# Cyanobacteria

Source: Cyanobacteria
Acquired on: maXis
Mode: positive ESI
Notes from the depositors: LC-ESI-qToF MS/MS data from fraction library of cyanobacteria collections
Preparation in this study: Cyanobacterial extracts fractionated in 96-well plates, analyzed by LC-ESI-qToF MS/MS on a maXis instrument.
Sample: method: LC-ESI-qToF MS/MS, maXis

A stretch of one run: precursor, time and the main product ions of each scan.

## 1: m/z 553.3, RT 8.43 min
553.3 138
553.3 999
553.1 72
551.5 65
551.4 73
532.0 76
513.2 72
496.8 69
487.8 63
463.8 72
440.9 76
424.9 69
419.2 82
418.9 65
416.9 67
398.3 60
397.3 89
396.2 60
377.0 73
362.9 53
307.2 63
288.9 72
281.2 76
268.2 79
228.1 57
226.9 54
159.0 113
156.9 62

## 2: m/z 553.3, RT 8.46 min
553.5 47
553.3 999
551.4 35
527.8 27
501.3 28
482.8 27
458.8 30
448.6 33
444.3 29
442.4 31
433.0 31
424.9 30
419.2 39
371.1 29
287.3 32
284.9 30
281.9 32
227.1 31
226.9 63
220.9 29
220.7 29
218.1 31
216.9 26
215.4 31
184.4 29
145.4 27
133.1 27
127.1 33

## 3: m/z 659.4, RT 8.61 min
659.4 71
659.3 999
657.3 61
617.0 54
613.1 54
611.1 61
607.4 110
591.8 57
589.8 54
571.3 60
564.3 62
539.3 76
512.6 77
496.3 73
493.3 54
444.8 61
431.2 54
430.9 69
408.2 58
361.2 54
331.3 58
301.7 61
288.9 65
228.0 86
226.9 173
221.1 57
159.0 60
101.1 72

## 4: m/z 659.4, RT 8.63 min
659.3 999
659.1 64
657.6 67
657.4 66
629.2 70
610.0 67
608.4 66
591.9 92
587.8 72
563.2 72
551.3 66
551.3 67
540.9 84
525.0 66
521.2 66
495.3 72
439.2 92
391.2 66
381.1 78
335.2 83
329.1 75
306.9 84
244.9 75
243.9 67
226.9 179
145.1 74
128.5 67
105.4 75

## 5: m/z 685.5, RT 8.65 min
685.6 93
685.4 999
652.9 57
631.2 63
620.8 63
614.8 61
609.8 63
600.8 54
599.3 85
595.6 60
589.3 52
565.9 74
550.7 61
547.8 54
523.6 52
487.3 57
361.3 70
306.2 52
299.6 52
289.0 58
277.2 52
242.9 76
226.9 58
176.5 53
159.0 78
154.6 52
117.1 56
94.3 54

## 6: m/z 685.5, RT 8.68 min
685.8 47
685.4 999
682.4 75
665.3 61
650.4 48
610.8 46
610.3 43
572.9 40
569.3 51
566.9 51
531.9 44
478.7 44
434.9 39
424.9 38
416.1 55
412.9 40
412.8 41
399.2 44
294.9 52
290.9 39
269.0 42
226.9 116
221.6 57
216.9 43
214.2 39
159.0 50
157.1 50
74.6 43

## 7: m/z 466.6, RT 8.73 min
466.8 44
466.5 999
466.3 167
464.1 54
464.1 38
463.4 35
463.3 35
409.8 44
388.2 34
384.6 38
381.1 36
378.2 36
353.3 63
351.8 42
340.9 38
332.9 43
297.5 37
292.9 37
264.9 42
262.9 46
251.9 42
246.1 42
242.3 63
226.9 52
184.2 51
136.9 38
132.1 36
83.2 50

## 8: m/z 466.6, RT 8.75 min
466.9 29
466.8 24
466.5 999
466.5 33
466.4 33
466.3 134
466.2 28
464.5 28
464.1 31
461.2 31
444.7 25
428.0 26
369.9 23
355.2 28
351.2 32
345.5 23
330.9 24
330.2 26
293.2 35
283.9 28
279.1 22
268.3 23
264.9 25
227.0 24
208.9 28
199.1 36
135.1 28
135.0 26

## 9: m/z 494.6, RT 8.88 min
494.6 20
494.6 999
494.3 17
471.8 12
471.3 12
460.8 14
458.1 11
450.8 10
450.4 14
447.0 11
430.3 13
420.2 10
413.9 10
399.9 10
390.2 11
363.0 10
362.9 14
354.3 11
333.2 12
306.8 10
289.9 17
288.9 60
269.3 12
246.1 12
234.9 11
227.0 45
70.6 12
59.6 11

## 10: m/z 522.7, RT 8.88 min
522.6 999
520.6 64
483.5 59
431.6 59
397.2 49
371.8 52
331.7 49
314.2 67
288.9 40
270.3 61
235.1 49
160.0 57

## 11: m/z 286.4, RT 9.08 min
286.3 999
284.3 450
284.2 24
270.6 24
266.1 32
256.0 30
253.2 27
248.2 30
240.9 29
239.0 32
238.9 26
233.2 33
221.4 26
220.9 83
216.6 31
212.3 26
211.2 26
209.7 27
209.6 23
205.6 23
196.9 23
184.1 26
169.2 27
158.9 29
99.2 23
60.7 27
59.8 28
52.8 26

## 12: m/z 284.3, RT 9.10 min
284.3 999
282.2 17
266.2 18
243.1 17
230.3 26
226.8 24
215.2 18
213.0 18
188.7 17
186.6 19
174.4 22
168.5 18
157.8 18
155.8 19
146.6 17
139.1 21
135.1 19
134.7 17
119.1 26
117.5 20
114.1 31
110.8 20
100.5 16
95.3 18
90.7 19
81.2 19
60.6 18
54.9 20

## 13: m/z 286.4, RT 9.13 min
286.3 999
286.1 23
284.3 640
280.2 23
264.2 31
243.9 27
243.1 23
240.9 22
228.5 24
227.1 25
221.1 23
221.0 30
220.9 62
218.9 27
203.9 26
203.1 23
194.7 28
193.1 28
163.0 26
162.1 25
160.8 23
140.2 24
127.9 27
125.1 23
102.1 27
82.9 33
68.1 36
60.7 22

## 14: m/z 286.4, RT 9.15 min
286.3 999
284.3 367
284.0 31
270.9 32
268.3 32
255.1 40
254.2 32
247.3 32
247.1 30
242.9 37
242.1 30
241.0 37
220.9 73
218.7 34
217.1 29
208.2 30
204.2 33
184.9 29
170.8 41
165.2 30
163.1 38
163.1 31
149.8 33
143.8 42
124.8 39
72.1 28
60.9 31
54.2 30

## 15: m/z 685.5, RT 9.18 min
685.8 16
685.6 27
685.4 999
683.7 20
683.3 21
678.2 19
664.5 20
650.4 21
642.9 18
610.8 18
606.7 18
580.4 25
580.3 18
570.3 17
551.0 19
528.8 19
498.9 17
453.3 18
420.9 18
414.9 16
354.2 18
331.2 16
294.9 18
290.1 19
280.2 18
228.0 18
159.0 18
128.9 28

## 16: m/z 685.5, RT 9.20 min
685.4 999
683.4 19
667.3 17
654.0 21
625.5 17
622.8 16
619.8 17
619.8 20
602.7 19
600.2 17
545.3 20
542.8 22
457.1 19
425.9 17
423.4 16
422.0 17
410.1 20
362.9 19
331.2 16
327.2 17
319.2 18
301.2 18
283.1 22
280.9 17
248.4 17
237.2 17
227.0 48
226.4 16

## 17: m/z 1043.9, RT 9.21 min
1043.7 162
990.3 57
987.7 70
984.0 72
980.7 59
964.2 56
963.3 54
920.2 63
864.5 54
838.8 63
784.3 54
774.7 59
765.8 54
688.4 145
687.4 145
687.2 76
686.4 645
685.4 999
682.9 79
572.5 59
546.0 59
383.4 67
362.9 83
332.8 80
307.4 67
269.0 63
226.9 106
155.9 56

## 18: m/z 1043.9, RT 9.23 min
1043.7 121
974.8 74
967.1 74
963.8 86
912.6 74
906.9 72
903.8 78
806.7 90
687.5 72
687.4 203
686.4 747
685.4 999
685.3 76
664.5 105
654.8 92
651.5 70
568.8 76
520.8 82
520.2 74
502.8 103
452.7 86
423.3 90
383.3 72
382.3 105
354.1 70
297.7 74
159.0 94
156.0 74

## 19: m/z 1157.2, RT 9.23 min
1157.0 183
1120.3 61
1117.7 52
1048.8 64
1027.8 60
998.7 60
898.7 76
566.5 60
500.5 55
499.3 70
496.6 72
495.6 390
494.6 999
486.5 76
397.3 100
371.2 64
337.1 49
314.3 55
228.0 57
226.9 180

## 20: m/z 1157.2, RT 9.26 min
1157.0 77
1134.7 62
1114.8 57
928.8 57
928.7 77
763.3 68
497.0 51
496.6 75
496.5 51
495.7 64
495.6 461
494.6 999
492.9 67
424.9 83
423.4 65
371.3 83
370.5 88
227.0 132
200.4 86
174.9 68
159.0 98

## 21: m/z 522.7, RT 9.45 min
522.6 999
520.6 22
514.3 18
504.5 20
493.5 18
489.3 20
480.3 18
479.3 16
457.1 16
451.6 16
396.3 16
388.8 20
350.2 20
320.9 20
310.8 17
308.7 17
288.2 17
287.9 18
270.3 29
253.9 16
243.6 16
213.2 18
184.9 36
160.0 21
159.0 29
132.6 21
128.9 18
104.5 16

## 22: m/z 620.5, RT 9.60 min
620.4 999
620.3 100
618.9 62
618.4 127
617.9 78
617.6 86
617.4 70
601.3 67
578.3 135
577.3 249
539.2 62
524.2 63
523.2 62
522.6 63
521.2 83
486.9 123
476.7 63
457.8 62
444.3 59
434.9 62
368.9 62
362.9 57
263.1 120
233.1 70
226.9 270
216.9 102
210.1 62
159.0 79

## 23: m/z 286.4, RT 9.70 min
286.3 999
286.1 37
284.3 107
280.7 35
269.8 34
268.3 33
261.9 32
261.8 50
261.5 37
251.2 30
243.9 33
243.1 42
238.9 36
238.9 41
235.4 41
234.9 33
220.9 40
217.1 33
207.2 33
204.9 37
190.0 36
174.1 43
145.6 42
145.0 33
143.1 37
98.1 30
54.1 35
53.8 45

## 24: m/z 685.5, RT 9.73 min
685.7 15
685.4 999
675.6 21
674.8 18
654.8 15
652.7 16
641.8 17
620.8 18
616.8 16
603.3 17
568.9 16
550.9 15
460.3 16
417.3 15
404.5 16
364.9 18
341.0 15
318.2 16
286.3 20
243.5 23
235.1 16
226.9 58
203.0 14
200.0 18
159.0 17
103.7 21
75.4 21
67.4 22

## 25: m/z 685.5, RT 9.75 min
685.6 29
685.6 40
685.4 999
685.3 30
683.5 22
676.1 29
669.6 22
665.6 23
661.8 24
638.3 26
611.3 22
609.4 24
430.9 21
398.2 21
373.3 31
368.9 25
362.9 29
320.9 23
299.2 21
294.0 23
264.4 26
242.9 22
241.1 21
226.9 70
226.5 26
215.1 22
166.1 21
159.0 50

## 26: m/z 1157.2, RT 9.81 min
1157.0 99
1121.3 67
1108.7 59
1087.0 53
1073.3 48
1066.8 50
1056.2 46
1041.6 54
1020.8 54
895.7 65
773.7 62
770.8 48
762.2 46
703.4 55
592.8 53
590.9 50
496.6 54
496.6 193
495.6 432
494.6 999
492.6 52
474.9 50
462.2 46
431.9 46
357.0 52
246.1 57
226.9 82
47.7 50

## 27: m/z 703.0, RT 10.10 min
702.9 76
701.4 177
636.8 77
636.4 61
632.9 75
591.7 66
566.9 250
566.7 68
554.4 61
498.9 456
494.6 130
488.5 61
431.9 61
430.9 999
420.8 65
363.9 64
362.9 432
294.9 87
286.9 65
264.1 82
262.3 65
229.8 66
229.0 64
227.9 83
227.0 919
159.0 368
97.0 59
64.0 65

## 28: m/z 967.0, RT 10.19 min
966.9 36
960.7 34
917.8 32
854.8 48
764.8 34
648.8 38
501.0 36
496.6 109
496.3 80
495.6 287
495.4 32
495.3 140
494.6 999
493.6 32
493.5 38
448.3 37
431.3 34
423.1 36
421.8 36
362.9 31
334.2 39
307.2 50
305.2 47
293.0 34
291.0 37
226.9 57
159.0 31
113.0 46

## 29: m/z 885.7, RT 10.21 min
885.6 50
497.6 27
497.3 36
496.6 85
496.3 245
495.6 492
495.3 757
494.6 999
430.9 24
414.3 68
413.3 290
301.1 35
226.9 41

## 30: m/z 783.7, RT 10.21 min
779.6 24
434.9 20
415.3 56
414.3 140
413.3 543
395.3 57
394.3 291
393.3 999
386.8 22
359.6 28
330.1 22
303.5 20
301.1 80
267.0 21
245.0 20
241.8 25
236.4 23
227.0 52
202.6 21
159.0 33
118.1 23
93.8 22

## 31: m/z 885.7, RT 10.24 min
496.6 54
496.3 83
495.6 392
495.3 167
494.6 999
414.3 26
413.3 39
362.9 23
226.9 49

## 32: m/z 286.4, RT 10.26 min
286.3 999
284.3 127
268.3 66
240.2 72
222.0 77
220.0 109
207.0 101
207.0 94
199.0 76
179.1 87
148.0 83
138.9 81
132.5 101
52.8 111

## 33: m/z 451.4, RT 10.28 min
451.4 718
451.3 29
451.2 21
414.3 185
413.3 999
383.8 21
349.6 24
301.1 38
292.2 21
234.1 25
129.0 24

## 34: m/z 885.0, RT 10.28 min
497.6 24
496.6 131
496.3 36
495.6 490
495.3 63
494.7 37
494.6 999
414.3 29
413.3 25
229.0 22
226.9 44

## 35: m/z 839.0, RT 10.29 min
838.8 74
770.9 116
703.8 108
702.9 142
639.7 72
634.9 98
566.9 339
453.4 102
452.4 208
451.4 90
451.4 590
449.3 70
430.9 156
414.3 249
413.3 999
390.9 93
375.9 70
362.9 211
360.9 70
324.0 90
301.1 121
296.9 67
292.2 77
226.9 395
173.1 70
164.1 88
159.0 198
156.5 77

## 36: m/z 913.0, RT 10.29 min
909.6 125
842.9 47
701.4 49
667.4 43
639.0 47
566.9 49
524.6 111
523.6 468
522.6 999
522.3 50
521.6 82
520.5 52
517.1 48
496.6 46
496.1 52
485.9 43
452.4 49
434.9 69
430.9 51
415.3 50
371.2 43
306.9 53
295.8 44
270.3 43
252.9 44
239.1 46
226.9 208
67.4 46

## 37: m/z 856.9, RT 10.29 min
765.9 45
736.8 43
702.9 55
641.8 45
566.9 43
552.8 49
494.6 64
468.5 147
467.5 490
467.3 79
466.5 999
464.3 51
463.3 45
456.9 53
430.9 74
427.4 49
417.9 45
414.3 42
413.3 54
398.9 62
345.2 46
330.2 50
320.9 69
242.9 52
242.3 56
235.1 49
227.0 122
159.0 46

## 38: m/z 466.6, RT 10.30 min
466.8 10
466.5 999
466.4 10
466.3 35
464.9 10
460.7 10
459.1 9
444.7 10
440.9 9
422.5 10
410.6 10
408.1 10
405.0 9
402.8 10
373.6 13
363.5 10
359.3 10
356.3 10
332.8 10
296.9 9
271.3 10
257.2 10
242.3 13
240.3 10
214.3 10
208.0 10
178.2 9
160.0 9

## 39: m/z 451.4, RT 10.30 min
451.4 319
451.2 69
449.3 67
449.2 58
448.9 59
435.4 59
422.5 81
414.3 217
413.3 999
413.1 82
412.0 107
405.8 55
390.0 59
385.2 40
382.8 56
301.1 154
253.4 69
200.1 69
189.0 78
96.3 53
72.2 72

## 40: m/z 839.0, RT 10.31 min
839.0 111
808.0 107
770.8 100
702.9 245
702.4 127
635.0 123
634.9 161
567.9 104
566.9 572
498.9 213
466.5 114
453.3 98
452.4 145
451.4 736
448.3 148
447.4 109
447.3 98
430.9 154
414.3 293
413.3 999
301.2 98
296.9 116
295.8 100
288.9 100
227.0 890
182.2 127
159.0 175
122.8 136

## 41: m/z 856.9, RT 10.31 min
854.8 42
813.8 43
640.6 42
476.1 45
468.6 62
468.5 140
467.5 257
467.3 47
467.1 56
466.5 999
466.4 44
466.1 44
448.1 51
447.9 40
443.9 43
430.9 45
413.3 40
378.8 45
356.8 40
336.3 40
280.9 45
268.8 41
264.5 48
243.9 45
226.9 123
200.9 68
195.1 42
194.2 40

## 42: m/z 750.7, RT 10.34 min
750.5 75
748.8 37
747.8 47
712.4 61
711.4 59
710.4 79
709.4 120
694.5 40
685.4 38
641.0 37
494.6 70
432.3 47
416.8 36
415.3 107
414.3 243
413.3 999
412.0 49
400.3 38
364.2 36
361.2 38
355.9 37
301.1 107
226.9 157
199.1 52
184.9 35
172.0 35
171.0 50
159.0 35

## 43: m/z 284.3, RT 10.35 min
284.3 999
284.2 8
266.3 18
255.0 5
243.9 9
220.0 6
109.1 5

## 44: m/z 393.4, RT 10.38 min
393.3 233
391.2 56
391.2 74
353.1 59
352.8 65
350.8 53
331.2 65
289.2 71
279.1 65
226.9 78
216.9 63
202.0 84
197.1 74
189.0 87
167.0 162
159.0 69
150.7 59
150.0 224
149.0 999
121.7 74
121.0 62
120.4 68
109.1 69
82.6 96
66.4 57
60.4 62
58.4 57
51.9 55

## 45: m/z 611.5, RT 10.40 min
611.6 46
611.4 999
609.1 59
608.9 52
608.7 51
596.5 56
569.8 51
498.9 56
492.6 51
474.8 46
472.9 129
415.2 56
407.2 47
404.9 59
401.3 46
359.8 46
341.3 54
330.7 52
306.9 70
253.9 48
243.2 59
226.9 140
219.1 46
216.9 59
198.5 55
185.1 45
171.0 45
169.8 59

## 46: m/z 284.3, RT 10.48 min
284.3 999
284.2 48
266.3 46
265.2 43
258.9 73
243.9 70
234.0 52
220.0 63
217.5 47
216.9 54
209.0 54
207.1 49
199.0 48
188.8 49
169.8 59
149.1 55
143.5 60
137.1 63
130.9 59

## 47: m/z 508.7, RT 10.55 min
508.6 999
507.2 76
506.6 125
505.8 76
505.3 67
474.8 106
469.8 67
466.2 67
453.8 74
449.8 69
439.1 101
434.9 83
413.3 212
378.8 81
371.2 78
348.3 113
341.7 76
321.2 90
306.9 83
288.9 76
282.3 72
238.9 78
236.9 74
236.4 106
235.1 76
226.9 152
107.6 81
70.3 87

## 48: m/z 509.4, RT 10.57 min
509.6 196
509.3 999
509.2 31
507.8 31
507.6 51
507.3 60
487.8 31
472.8 29
466.3 36
442.9 39
430.9 34
419.4 29
415.8 39
414.3 42
413.3 106
371.2 37
362.9 33
323.7 40
315.8 32
306.9 53
294.9 30
287.1 32
270.3 30
260.8 32
226.9 114
221.4 31
134.1 31
132.0 31

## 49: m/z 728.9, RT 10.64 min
728.5 50
726.6 55
726.5 60
688.4 67
687.4 296
686.4 509
686.1 47
685.4 999
667.6 49
661.8 57
648.8 56
628.0 55
596.9 55
549.6 47
528.8 50
524.8 50
522.8 60
494.6 47
488.9 55
456.8 94
320.9 131
320.8 66
252.9 109
227.0 145
185.6 56
159.0 67
156.2 54
115.3 46

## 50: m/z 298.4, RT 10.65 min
298.7 28
298.5 35
298.4 74
298.3 999
287.9 35
284.2 26
259.1 27
258.3 32
252.9 28
250.7 37
228.0 26
215.0 39
211.0 38
204.1 36
203.1 26
199.2 26
186.9 32
184.9 197
182.9 25
163.0 29
161.0 43
159.0 27
152.1 28
140.0 33
136.1 36
123.1 27
103.7 38
80.0 30

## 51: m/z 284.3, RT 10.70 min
284.3 999
266.3 87
249.1 51
234.3 47
222.9 54
220.9 41
219.2 47
218.9 37
216.9 31
154.8 42
113.2 47
79.6 45
62.2 42
45.3 42
